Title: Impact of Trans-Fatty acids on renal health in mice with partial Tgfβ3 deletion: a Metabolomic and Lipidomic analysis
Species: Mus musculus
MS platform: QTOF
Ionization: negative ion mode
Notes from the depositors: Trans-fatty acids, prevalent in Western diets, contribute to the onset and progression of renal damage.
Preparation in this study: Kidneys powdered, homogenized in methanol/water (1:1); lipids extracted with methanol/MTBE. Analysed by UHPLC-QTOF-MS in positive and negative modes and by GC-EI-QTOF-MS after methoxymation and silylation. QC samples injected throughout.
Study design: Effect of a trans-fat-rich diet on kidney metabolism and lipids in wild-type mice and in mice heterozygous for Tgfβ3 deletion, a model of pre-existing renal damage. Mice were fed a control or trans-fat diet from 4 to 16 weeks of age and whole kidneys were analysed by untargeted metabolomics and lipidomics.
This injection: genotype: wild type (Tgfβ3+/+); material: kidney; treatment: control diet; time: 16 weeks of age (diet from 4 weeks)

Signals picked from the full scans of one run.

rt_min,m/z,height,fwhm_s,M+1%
15.86,830.593,8.7e4,37,44
15.89,886.607,6.7e3,16,55
15.89,978.131,6.6e3,149,-
15.91,854.593,1.2e5,32,47
15.91,898.578,4.4e3,40,59
15.93,976.132,9.1e3,159,-
15.93,765.584,6.1e3,44,-
15.93,887.594,4.3e3,12,-
15.94,922.578,5.8e3,37,60
15.98,700.529,2.6e4,18,44
15.98,764.581,1.4e4,42,-
16.09,812.545,8.4e3,40,-
16.09,816.656,4.5e3,12,53
16.09,862.659,4.3e3,13,51
16.18,1005.053,6.3e3,11,108
16.23,772.398,8.2e3,17,-
16.23,753.474,6.0e3,14,41
16.24,782.427,6.3e3,14,45
16.26,878.601,5.3e4,17,48
16.33,803.628,1.4e4,25,56
16.41,774.545,8.5e4,14,48
16.41,792.556,1.2e4,16,50
16.43,920.472,4.4e3,16,48
16.44,842.531,5.1e3,17,-
16.49,806.591,1.7e4,42,-
16.51,780.556,6.6e3,17,51
16.53,726.544,8.7e3,23,-
16.58,790.596,1.7e4,46,47
16.59,807.594,8.1e3,42,-
16.59,818.532,6.7e3,19,50
16.59,896.472,5.5e3,18,-
16.59,727.547,4.3e3,23,-
16.61,750.546,1.2e5,16,43
16.63,788.546,2.5e4,39,46
16.64,744.555,1.3e4,18,49
16.69,862.605,8.5e3,20,53
16.71,857.609,6.5e3,46,39
16.76,798.414,9.3e3,17,47
16.76,779.489,5.3e3,15,49
16.78,788.385,5.0e3,16,45
16.79,808.442,6.9e3,15,48
16.89,794.570,9.0e3,17,50
16.96,888.623,4.8e3,16,-
16.99,532.020,1.0e4,393,-
17.06,829.645,2.0e4,26,55
17.06,864.612,5.3e3,46,53
17.13,832.607,3.4e4,37,47
17.13,892.618,1.9e4,16,49
17.18,309.964,1.7e4,791,-
17.23,1016.725,1.9e4,12,57
17.26,774.414,7.6e3,15,50
17.26,755.489,4.4e3,13,51
17.26,764.385,4.3e3,15,49
17.28,784.443,5.2e3,15,55
17.33,855.660,2.4e4,34,57
17.44,888.624,2.0e4,16,49
17.48,293.987,4.2e3,418,-
17.53,355.029,6.0e3,116,-
17.54,664.589,1.3e4,12,45
17.54,763.504,3.9e3,11,50
17.58,254.937,5.1e3,393,-
17.58,533.021,4.2e3,373,-
17.59,728.560,4.7e3,19,53
17.69,848.429,4.4e3,10,55
17.78,800.429,9.1e3,16,45
17.78,790.401,4.6e3,14,51
17.79,781.504,5.2e3,15,49
17.79,1052.150,4.7e3,170,71
17.81,690.604,2.1e4,12,45
17.81,810.455,8.4e3,16,58
17.83,789.526,5.9e3,14,54
17.83,820.479,5.3e3,12,54
17.84,824.430,2.0e4,13,50
17.84,834.458,1.5e4,12,54
17.84,805.505,9.6e3,12,56
17.84,779.503,6.2e3,13,44
17.84,1051.152,5.3e3,158,-
17.86,814.401,9.6e3,13,53
17.86,854.672,6.2e3,12,-
17.93,1050.151,5.7e3,177,-
17.93,843.660,5.2e3,24,57
17.99,906.634,2.0e4,16,55
18.06,831.661,6.4e4,26,51
18.06,1018.740,6.3e3,12,61
18.09,899.646,4.3e3,27,-
18.31,678.604,3.9e3,11,53
18.34,338.985,1.2e4,416,-
18.41,890.639,1.1e4,17,51
18.43,666.605,1.6e4,11,48
18.44,765.521,4.6e3,12,57
18.46,385.981,8.5e3,413,-
18.51,383.983,6.0e4,414,-
18.54,339.988,4.6e3,378,-
18.63,384.984,1.6e4,410,-
18.68,856.687,9.0e3,12,-
18.69,692.620,2.5e4,11,47
18.69,791.537,6.9e3,10,52
18.71,857.677,6.7e4,54,47
18.79,925.663,5.0e3,59,-
18.84,458.002,1.6e4,390,-
18.89,294.994,9.0e3,416,-
18.93,281.008,6.1e3,205,-
18.99,845.675,1.2e4,44,57
19.01,692.621,4.8e4,11,50
19.01,791.537,1.3e4,12,51
19.03,781.509,4.3e3,11,53
19.16,680.620,6.1e3,11,45
19.24,328.956,5.5e3,279,-
19.28,459.003,5.7e3,380,-
19.38,373.954,1.5e4,288,-
19.39,281.007,6.0e3,10,-
19.41,375.951,6.4e3,275,-
19.43,299.935,5.4e3,383,-
19.48,447.975,4.6e3,277,-
19.59,370.003,4.5e3,414,-
19.64,804.461,5.0e3,11,44
19.69,859.691,5.7e4,37,49
19.69,927.677,4.6e3,47,-
19.81,694.636,4.1e4,11,46
19.81,793.552,1.1e4,10,48
21.11,235.943,8.7e3,797,-
21.29,147.965,4.2e3,868,-
21.31,174.878,6.8e3,729,-
21.38,173.871,1.1e4,708,-
21.39,262.858,7.4e3,725,-
21.54,338.873,1.4e4,732,-
21.64,218.868,8.4e3,732,-
21.71,180.974,5.3e3,34,-
21.73,130.888,4.2e3,734,-
21.76,307.856,2.0e4,721,-
21.79,352.855,1.8e4,737,14
21.93,217.861,1.4e4,715,-
22.03,129.881,7.9e3,712,-
22.06,406.861,4.8e3,737,-
22.23,263.866,6.0e3,704,-
22.73,381.984,7.3e3,307,-
22.74,330.980,7.8e4,116,-
22.74,242.986,8.0e3,107,-
22.74,494.969,7.0e3,104,-
22.76,430.974,5.9e4,117,10
22.76,480.970,5.1e4,117,10
22.76,530.967,4.2e4,118,12
22.76,442.973,5.3e3,128,-
22.76,156.996,5.0e3,168,-
22.76,581.967,4.4e3,122,-
22.78,280.983,7.1e4,115,8
22.78,380.977,6.9e4,119,-
22.78,594.963,1.6e4,123,-
22.78,544.966,1.1e4,107,-
22.79,630.960,2.5e4,133,13
22.79,644.959,2.3e4,119,14
22.79,331.983,5.7e3,121,-
22.81,580.964,3.3e4,124,-
22.83,694.956,2.5e4,130,-
22.84,230.986,5.3e4,130,-
23.06,235.942,7.6e3,23,-
23.09,744.952,2.1e4,354,18
23.26,235.927,1.3e4,199,-
24.64,100.933,2.0e4,801,-
24.68,126.881,7.1e3,787,-
25.28,180.901,4.5e3,784,-
25.56,145.931,2.8e4,814,-
25.83,131.951,4.7e3,783,-
25.83,373.954,4.2e3,12,23
25.91,93.909,6.5e3,1037,-
25.98,249.978,7.9e3,791,-
25.99,92.920,8.2e3,921,-
26.06,101.941,3.4e4,831,-
26.24,373.954,4.3e3,15,27
26.43,88.970,1.0e4,735,-
26.69,204.981,6.6e3,778,-
26.73,127.870,1.7e4,555,-
26.83,125.873,2.5e4,559,-
26.83,135.902,6.6e3,878,-
26.88,91.912,1.7e4,1040,-
26.93,136.910,6.5e3,863,-
27.09,128.877,5.4e3,777,-
29.39,294.994,4.8e3,306,-
29.48,338.984,6.3e3,310,-
29.51,420.842,7.0e3,737,-
29.59,458.001,6.6e3,303,37
30.06,385.981,4.1e3,302,-
30.42,375.951,4.9e3,275,-
30.56,532.020,4.0e3,307,-
30.64,328.956,4.2e3,274,-
30.91,384.983,7.2e3,299,-
30.96,373.953,9.5e3,277,-
31.11,383.982,2.8e4,303,-
31.49,180.974,9.2e3,434,-
31.59,136.984,7.5e3,344,-
32.14,235.928,1.5e4,596,-
32.19,119.036,4.9e3,650,-
32.19,248.961,4.9e3,51,-
32.21,394.893,7.4e3,101,-
32.31,326.903,6.4e3,277,-
32.39,328.903,4.5e3,34,-
32.42,966.001,8.9e4,840,18
32.42,396.891,4.3e3,30,-
32.52,102.934,2.2e4,28,-
32.52,104.929,9.0e3,28,-
32.52,192.929,6.2e3,29,-
32.56,338.864,5.9e3,23,18
32.62,336.859,7.6e3,14,23
32.62,472.833,4.3e3,14,21
32.64,258.916,5.0e3,742,-
32.67,213.056,1.7e4,7,-
32.67,392.976,7.2e3,56,-
32.69,121.029,1.8e4,7,7
32.69,292.983,9.1e3,63,-
32.69,342.979,7.5e3,64,-
32.69,197.061,6.5e3,7,-
32.69,442.973,6.3e3,43,-
32.69,215.052,5.1e3,4,-
32.69,492.970,4.6e3,55,-
32.69,92.027,4.6e3,8,-
32.69,317.082,4.6e3,8,-
32.71,289.087,1.7e4,8,20
32.71,93.035,7.0e3,7,-
32.72,174.956,7.4e4,7,4
32.72,130.966,4.0e4,6,-
32.72,304.913,2.1e4,4,-
32.72,320.886,2.1e4,9,-
32.72,288.936,7.7e3,4,-
32.72,409.108,6.1e3,8,25
32.72,242.944,5.3e3,13,-
32.74,136.984,6.8e3,11,-
32.76,347.093,7.2e3,9,-
32.76,338.872,6.1e3,11,21
32.76,96.961,5.4e3,18,-
32.76,99.926,4.7e3,20,-
32.76,217.861,4.3e3,14,-
32.77,112.986,1.7e4,621,-
32.77,307.856,7.0e3,14,12
32.79,383.982,5.9e3,8,31
32.79,128.878,4.2e3,12,-
32.81,130.992,2.0e4,33,-
32.81,127.870,1.1e4,10,-
32.81,352.854,7.9e3,12,-
32.81,126.881,6.1e3,12,-
32.81,135.902,4.4e3,14,-
32.82,125.873,1.5e4,11,-
32.84,844.946,1.5e4,63,-
32.84,494.969,6.1e3,39,14
32.86,780.950,7.9e3,68,-
32.87,380.977,6.2e4,36,-
32.87,430.973,5.2e4,38,10
32.87,480.970,4.4e4,41,11
32.87,830.947,5.0e3,71,-
32.91,544.966,1.1e4,39,13
33.09,102.934,2.8e4,35,-
33.09,328.903,4.2e3,33,-
33.12,104.929,1.1e4,40,-
33.12,340.857,6.6e3,37,-
33.14,1034.991,5.8e4,740,16
33.16,192.929,7.0e3,35,-
33.19,396.893,4.4e3,33,-
33.26,162.893,1.1e4,41,-
33.27,158.893,4.4e3,92,-
33.29,160.893,7.6e3,88,-
33.29,159.894,7.0e3,90,-
33.29,161.894,4.4e3,42,-
33.34,894.942,1.2e4,552,-
33.37,201.941,5.1e3,39,-
33.39,1033.990,3.2e5,766,-
33.39,156.895,6.8e3,88,-
33.41,204.940,7.9e3,39,-
33.41,142.944,4.6e3,52,-
33.42,146.898,8.9e3,39,-
33.42,189.932,5.3e3,36,-
33.42,198.941,4.9e3,39,-
33.42,142.896,4.7e3,38,-
33.42,164.895,4.3e3,90,-
33.44,144.897,7.8e3,37,-
33.44,143.898,6.7e3,41,-
33.44,202.939,6.1e3,38,-
33.44,207.968,5.4e3,688,-
33.44,140.900,5.0e3,41,-
33.44,145.896,4.6e3,40,-
33.44,176.909,4.0e3,37,-
33.46,336.860,1.5e4,11,20
33.46,335.862,5.1e3,12,-
33.46,159.982,4.9e3,756,-
33.47,190.928,5.0e4,44,6
33.47,944.939,1.1e4,676,21
33.47,319.889,6.5e3,8,-
33.47,324.882,5.2e3,25,-
33.47,144.943,4.7e3,26,-
33.49,174.956,8.1e4,8,4
33.49,146.939,7.4e4,15,5
33.49,102.949,7.3e4,16,4
33.49,130.966,4.1e4,8,-
33.49,320.887,3.6e4,8,11
33.49,221.947,2.6e4,770,-
33.49,304.913,2.5e4,7,11
33.49,158.979,1.5e4,15,-
33.49,114.989,1.2e4,13,-
33.49,288.936,9.1e3,8,31
33.49,276.896,4.3e3,8,-
33.49,450.844,4.2e3,7,-
33.51,134.865,1.3e4,15,-
33.51,466.821,7.1e3,7,22
33.51,177.957,4.4e3,730,-
33.52,132.959,1.0e4,847,-
33.52,437.814,6.8e3,6,-
33.52,94.917,5.4e3,13,-
33.52,880.943,4.4e3,60,-
33.52,138.907,4.3e3,14,-
33.54,92.920,1.3e4,14,-
33.54,136.910,1.3e4,14,-
33.54,132.868,1.0e4,14,-
33.54,180.900,8.2e3,15,-
33.54,93.909,7.6e3,15,-
33.54,191.950,5.0e3,6,-
33.54,228.992,4.9e3,8,-
33.54,136.863,4.7e3,13,-
33.54,207.919,4.0e3,14,-
33.56,230.986,9.4e4,7,5
33.56,280.984,9.2e4,7,6
33.56,330.980,8.0e4,7,7
33.56,180.989,3.9e4,8,6
33.56,130.993,3.2e4,7,-
33.56,580.964,3.0e4,56,13
33.56,594.963,1.4e4,11,-
33.56,98.955,9.9e3,17,-
33.56,135.902,7.7e3,13,-
33.56,278.987,6.1e3,6,-
33.56,90.905,5.9e3,15,-
33.56,381.981,5.4e3,7,-
33.56,328.982,4.0e3,6,-
33.57,125.873,1.3e5,5,-
33.57,160.842,4.4e4,5,-
33.57,162.839,4.2e4,5,7
33.57,530.967,3.7e4,9,12
33.57,325.185,3.2e4,15,19
33.57,744.954,2.6e4,10,16
33.57,694.957,2.5e4,11,14
33.57,630.961,2.5e4,12,14
33.57,680.958,2.1e4,11,14
33.57,644.960,2.0e4,13,-
33.57,126.881,1.8e4,8,-
33.57,311.169,1.3e4,16,20
33.57,982.990,1.2e4,26,-
33.57,730.954,1.2e4,61,17
33.57,156.996,1.0e4,7,-
33.57,123.878,8.3e3,5,-
33.57,293.180,6.7e3,14,17
33.57,144.871,5.7e3,6,-
33.57,238.858,5.2e3,6,-
33.57,170.871,4.3e3,9,-
33.59,127.870,8.7e4,5,-
33.59,794.950,1.9e4,14,17
33.59,129.867,1.5e4,5,-
33.59,141.868,1.4e4,5,-
33.59,128.877,1.3e4,8,-
33.59,181.926,1.2e4,8,-
33.59,289.906,9.1e3,5,-
33.59,180.917,8.5e3,8,-
33.59,143.865,8.2e3,5,-
33.59,122.894,8.0e3,5,-
33.59,215.887,7.9e3,4,-
33.59,339.201,7.7e3,10,22
33.59,363.925,7.5e3,4,-
33.59,291.903,7.1e3,4,-
33.59,200.864,7.0e3,5,-
33.59,225.916,6.9e3,11,-
33.59,365.922,5.5e3,5,-
33.59,216.893,5.2e3,4,-
33.59,202.860,4.7e3,5,-
33.59,116.929,4.2e3,44,-
33.61,91.912,2.1e4,15,-
33.61,373.954,1.9e4,9,23
33.61,265.148,1.3e4,22,15
33.61,254.937,8.6e3,10,30
33.61,299.935,8.1e3,9,-
33.61,328.956,6.9e3,10,31
33.61,99.926,4.9e3,45,-
33.64,309.174,5.1e3,19,-
33.77,136.984,4.7e4,98,-
33.77,162.983,2.0e4,72,5
33.77,149.004,7.1e3,43,-
33.77,166.995,4.7e3,51,-
33.79,180.974,4.8e4,94,-
33.79,206.974,2.7e4,58,-
33.79,192.993,9.0e3,60,-
33.81,252.997,9.5e3,65,-
33.82,92.994,1.8e4,100,-
33.82,178.978,1.1e4,70,7
33.82,236.952,4.3e3,94,-
33.84,134.988,1.2e4,68,-
33.86,226.998,1.6e4,89,-
33.86,118.993,7.5e3,73,-
33.89,147.965,8.6e3,99,-
33.91,154.975,1.2e4,103,-
33.94,110.985,1.5e4,105,-
33.96,235.944,1.5e4,99,-
33.97,90.998,4.0e3,56,-
34.01,108.989,5.3e3,91,-
34.02,281.010,9.5e3,85,-
34.04,255.011,1.4e4,96,-
34.04,191.955,7.9e3,98,-
